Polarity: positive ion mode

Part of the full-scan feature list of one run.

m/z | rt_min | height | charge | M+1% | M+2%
421.263 | 0.59 | 5.6e4 | - | - | -
488.275 | 0.59 | 5.5e4 | - | - | -
449.255 | 0.59 | 5.4e4 | - | - | -
373.207 | 0.59 | 5.1e4 | - | - | -
339.193 | 0.59 | 4.9e4 | - | - | -
403.249 | 0.59 | 4.9e4 | - | - | -
458.266 | 0.59 | 4.8e4 | - | - | -
333.182 | 0.59 | 4.6e4 | - | - | -
482.232 | 0.59 | 4.6e4 | - | - | -
362.208 | 0.59 | 4.5e4 | - | - | -
336.231 | 0.59 | 4.5e4 | - | - | -
460.253 | 0.59 | 4.3e4 | - | - | -
382.228 | 0.59 | 4.2e4 | - | - | -
478.264 | 0.59 | 4.2e4 | - | - | -
376.223 | 0.59 | 4.2e4 | - | - | -
378.203 | 0.59 | 4.1e4 | - | - | -
427.214 | 0.59 | 4.0e4 | - | - | -
350.236 | 0.59 | 3.9e4 | - | - | -
348.221 | 0.59 | 3.8e4 | - | - | -
440.259 | 0.59 | 3.8e4 | - | - | -
366.204 | 0.59 | 3.8e4 | - | - | -
426.251 | 0.59 | 3.8e4 | - | - | -
482.287 | 0.59 | 3.8e4 | - | - | -
388.261 | 0.59 | 3.8e4 | - | - | -
305.184 | 0.59 | 3.7e4 | - | - | -
441.259 | 0.59 | 3.6e4 | - | - | -
450.254 | 0.59 | 3.5e4 | - | - | -
372.221 | 0.59 | 3.5e4 | - | - | -
266.187 | 0.59 | 3.5e4 | - | - | -
390.232 | 0.59 | 3.5e4 | - | - | -
480.275 | 0.59 | 3.4e4 | - | - | -
346.208 | 0.59 | 3.4e4 | - | - | -
339.235 | 0.59 | 3.4e4 | - | - | -
422.262 | 0.59 | 3.3e4 | - | - | -
402.238 | 0.59 | 3.1e4 | - | - | -
607.315 | 0.59 | 3.1e4 | - | - | -
329.215 | 0.59 | 3.1e4 | - | - | -
392.246 | 0.59 | 3.1e4 | - | - | -
485.290 | 0.59 | 3.0e4 | - | - | -
388.220 | 0.59 | 3.0e4 | - | - | -
511.294 | 0.59 | 2.9e4 | - | - | -
360.227 | 0.59 | 2.9e4 | - | - | -
406.229 | 0.59 | 2.9e4 | - | - | -
444.215 | 0.59 | 2.9e4 | - | - | -
359.221 | 0.59 | 2.9e4 | - | - | -
404.216 | 0.59 | 2.9e4 | - | - | -
428.264 | 0.59 | 2.9e4 | - | - | -
469.256 | 0.59 | 2.9e4 | - | - | -
424.237 | 0.59 | 2.9e4 | - | - | -
432.214 | 0.59 | 2.9e4 | - | - | -
555.272 | 0.59 | 2.9e4 | - | - | -
384.192 | 0.59 | 2.8e4 | - | - | -
387.184 | 0.59 | 2.8e4 | - | - | -
396.211 | 0.59 | 2.7e4 | - | - | -
487.265 | 0.59 | 2.7e4 | - | - | -
451.283 | 0.59 | 2.7e4 | - | - | -
418.261 | 0.59 | 2.7e4 | - | - | -
577.303 | 0.59 | 2.6e4 | - | - | -
406.268 | 0.59 | 2.6e4 | - | - | -
514.289 | 0.59 | 2.5e4 | - | - | -
420.247 | 0.59 | 2.5e4 | - | - | -
501.284 | 0.59 | 2.4e4 | - | - | -
418.232 | 0.59 | 2.4e4 | - | - | -
472.283 | 0.62 | 1.5e5 | 1 | 41 | 18
303.172 | 0.62 | 9.2e4 | - | - | -
523.294 | 0.62 | 7.7e4 | - | - | -
411.233 | 0.62 | 7.3e4 | - | - | -
413.251 | 0.62 | 6.8e4 | - | - | -
438.242 | 0.62 | 5.9e4 | - | - | -
408.248 | 0.62 | 5.4e4 | - | - | -
521.279 | 0.62 | 5.2e4 | - | - | -
415.256 | 0.62 | 5.1e4 | - | - | -
510.240 | 0.62 | 5.1e4 | - | - | -
430.232 | 0.62 | 4.9e4 | - | - | -
524.294 | 0.62 | 4.9e4 | - | - | -
465.257 | 0.62 | 4.5e4 | - | - | -
433.222 | 0.62 | 4.3e4 | - | - | -
307.198 | 0.62 | 4.2e4 | - | - | -
416.248 | 0.62 | 4.2e4 | - | - | -
519.291 | 0.62 | 4.0e4 | - | - | -
429.245 | 0.62 | 3.8e4 | - | - | -
374.235 | 0.62 | 3.8e4 | - | - | -
347.234 | 0.62 | 3.4e4 | - | - | -
484.305 | 0.62 | 3.1e4 | - | - | -
432.244 | 0.62 | 3.0e4 | - | - | -
508.287 | 0.62 | 3.0e4 | - | - | -
441.193 | 0.62 | 2.9e4 | - | - | -
410.222 | 0.62 | 2.9e4 | - | - | -
509.281 | 0.62 | 2.9e4 | - | - | -
469.297 | 0.62 | 2.9e4 | - | - | -
470.270 | 0.62 | 2.8e4 | - | - | -
437.305 | 0.62 | 2.8e4 | - | - | -
316.195 | 0.62 | 2.7e4 | - | - | -
400.247 | 0.62 | 2.7e4 | - | - | -
446.263 | 0.62 | 2.7e4 | - | - | -
267.173 | 0.62 | 2.6e4 | - | - | -
363.229 | 0.62 | 2.6e4 | - | - | -
425.196 | 0.62 | 2.5e4 | - | - | -
493.284 | 0.65 | 1.9e5 | 1 | 43 | -
502.294 | 0.65 | 1.2e5 | 1 | 41 | -
496.247 | 0.65 | 1.2e5 | - | - | -
439.189 | 0.65 | 8.1e4 | - | - | -
443.210 | 0.65 | 4.6e4 | - | - | -
447.238 | 0.65 | 4.4e4 | - | - | -
409.220 | 0.65 | 3.7e4 | - | - | -
465.192 | 0.65 | 3.4e4 | - | - | -
463.176 | 0.65 | 2.4e4 | - | - | -
433.263 | 0.68 | 2.6e4 | - | - | -
403.155 | 0.68 | 2.6e4 | - | - | -
587.299 | 0.68 | 2.3e4 | - | - | -
533.256 | 0.71 | 7.5e4 | - | - | -
517.281 | 0.71 | 4.6e4 | - | - | -
283.003 | 0.71 | 3.0e4 | - | - | -
322.990 | 0.71 | 2.9e4 | 1 | 32 | -
307.014 | 0.71 | 2.8e4 | - | - | -
535.259 | 0.71 | 2.3e4 | - | - | -
165.052 | 0.74 | 1.9e5 | - | - | -
267.039 | 0.74 | 1.4e5 | - | - | -
268.036 | 0.74 | 1.3e5 | 1 | 22 | 8
166.053 | 0.74 | 7.8e4 | - | - | -
125.026 | 0.74 | 7.2e4 | - | - | -
325.012 | 0.74 | 6.8e4 | - | - | -
167.049 | 0.74 | 6.3e4 | - | - | -
126.023 | 0.74 | 6.2e4 | - | - | -
224.027 | 0.74 | 6.1e4 | - | - | -
225.011 | 0.74 | 5.8e4 | - | - | -
138.028 | 0.74 | 5.2e4 | - | - | -
327.010 | 0.74 | 4.7e4 | - | - | -
184.046 | 0.74 | 4.4e4 | - | - | -
226.021 | 0.74 | 4.2e4 | - | - | -
284.011 | 0.74 | 3.3e4 | - | - | -
326.014 | 0.74 | 3.2e4 | - | - | -
557.336 | 0.74 | 3.1e4 | - | - | -
367.023 | 0.74 | 2.8e4 | - | - | -
142.035 | 0.74 | 2.6e4 | - | - | -
383.001 | 0.77 | 6.5e4 | - | - | -
507.283 | 0.77 | 5.1e4 | - | - | -
340.990 | 0.77 | 4.9e4 | 1 | 36 | -
523.265 | 0.77 | 2.9e4 | - | - | -
384.003 | 0.77 | 2.8e4 | - | - | -
385.000 | 0.77 | 2.5e4 | 1 | 40 | -
240.988 | 0.80 | 1.7e5 | 1 | 21 | 18
327.233 | 0.80 | 7.3e4 | - | - | -
345.244 | 0.80 | 4.6e4 | - | - | -
448.308 | 0.80 | 3.3e4 | - | - | -
785.406 | 0.80 | 2.6e4 | - | - | -
463.257 | 0.83 | 1.1e5 | - | - | -
282.015 | 0.83 | 1.1e5 | - | - | -
479.235 | 0.83 | 4.6e4 | - | - | -
545.249 | 0.83 | 3.0e4 | 1 | 57 | -
363.256 | 0.83 | 2.4e4 | - | - | -
411.194 | 0.86 | 6.9e4 | - | - | -
342.987 | 0.86 | 2.5e4 | - | - | -
539.326 | 0.89 | 8.8e4 | 1 | 35 | -
571.315 | 0.89 | 3.8e4 | 1 | 50 | -
437.174 | 0.89 | 3.0e4 | - | - | -
571.352 | 0.89 | 2.8e4 | - | - | -
397.308 | 0.89 | 2.6e4 | - | - | -
217.108 | 0.92 | 1.9e5 | - | - | -
273.171 | 0.92 | 1.7e5 | 1 | 16 | -
163.133 | 0.92 | 1.5e5 | - | - | -
308.208 | 0.92 | 1.2e5 | - | - | -
173.081 | 0.92 | 8.3e4 | - | - | -
462.270 | 0.92 | 7.2e4 | - | - | -
155.071 | 0.92 | 6.6e4 | - | - | -
145.123 | 0.92 | 5.5e4 | - | - | -
463.186 | 0.92 | 5.3e4 | - | - | -
255.160 | 0.92 | 5.3e4 | - | - | -
479.161 | 0.92 | 4.1e4 | - | - | -
336.254 | 0.92 | 3.1e4 | - | - | -
255.066 | 0.95 | 1.4e5 | - | - | -
613.291 | 0.95 | 5.2e4 | 1 | 42 | -
335.237 | 0.95 | 3.2e4 | - | - | -
354.253 | 0.97 | 3.5e4 | - | - | -
447.274 | 0.97 | 2.3e4 | - | - | -
398.979 | 1.00 | 5.0e4 | 1 | 30 | -
480.281 | 1.00 | 3.0e4 | - | - | -
483.312 | 1.00 | 2.3e4 | 1 | 51 | -
390.284 | 1.03 | 8.7e4 | 1 | 25 | -
423.278 | 1.03 | 4.9e4 | - | - | -
491.250 | 1.03 | 4.4e4 | 1 | 32 | 25
590.322 | 1.03 | 2.7e4 | - | - | -
371.260 | 1.06 | 1.8e5 | 1 | 29 | -
89.060 | 1.06 | 9.8e4 | - | - | -
107.071 | 1.06 | 9.7e4 | - | - | -
389.271 | 1.06 | 9.0e4 | - | - | -
297.244 | 1.06 | 5.7e4 | - | - | -
279.233 | 1.06 | 3.8e4 | - | - | -
432.334 | 1.09 | 3.2e4 | - | - | -
283.015 | 1.12 | 3.3e4 | - | - | -
181.029 | 1.15 | 5.5e4 | - | - | -
316.213 | 1.15 | 3.6e4 | - | - | -
112.979 | 1.15 | 2.5e4 | - | - | -
140.003 | 1.18 | 1.7e5 | - | - | -
615.307 | 1.18 | 4.0e4 | 1 | 52 | 41
631.285 | 1.18 | 2.5e4 | - | - | -
269.213 | 1.20 | 5.6e4 | - | - | -
251.202 | 1.20 | 3.1e4 | - | - | -
98.976 | 1.23 | 8.4e4 | - | - | -
879.386 | 1.23 | 5.5e4 | 1 | 54 | -
